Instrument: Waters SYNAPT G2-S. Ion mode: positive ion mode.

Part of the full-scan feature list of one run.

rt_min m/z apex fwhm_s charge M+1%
0.38 227.1829 6.1e2 28 - -
0.38 787.6007 5.4e2 17 - -
0.44 262.1803 2.5e2 28 - -
0.52 281.0992 2.4e2 37 - -
0.58 722.5190 6.9e2 52 - -
0.58 336.6883 4.6e2 52 - -
0.58 632.1161 4.5e2 44 - -
0.58 577.5158 2.8e2 37 - -
0.64 213.8471 5.9e2 94 - -
0.64 222.1727 4.4e2 20 - -
0.64 393.2076 4.3e2 53 - -
0.64 409.2724 3.9e2 25 - -
0.64 479.6274 3.7e2 41 - -
0.64 845.6843 3.2e2 33 - -
0.64 210.1864 2.7e2 37 - -
0.71 701.3987 3.4e2 25 - -
0.71 195.1218 3.3e2 25 - -
0.71 803.6385 3.3e2 32 - -
0.71 226.1427 3.1e2 53 - -
0.71 284.2924 2.6e2 28 - -
0.71 382.2522 2.4e2 25 - -
0.77 817.6597 4.9e2 85 1 65
0.77 831.6864 4.4e2 77 - -
0.77 341.3499 3.6e2 40 - -
0.77 228.2327 2.9e2 24 - -
0.77 746.5508 2.2e2 48 - -
0.85 717.3679 3.1e2 25 - -
0.85 280.1894 3.1e2 37 - -
0.85 407.3344 2.7e2 32 - -
0.85 389.2508 2.7e2 28 - -
0.91 523.4689 3.8e2 25 - -
0.91 265.0196 3.3e2 48 - -
0.91 503.3278 2.4e2 28 - -
0.99 489.3110 5.3e2 37 - -
0.99 356.6811 4.7e2 28 - -
0.99 640.5797 4.2e2 20 - -
0.99 509.3577 3.1e2 57 - -
0.99 832.6860 3.0e2 48 - -
0.99 334.6910 2.9e2 40 - -
1.05 841.6581 4.0e2 40 - -
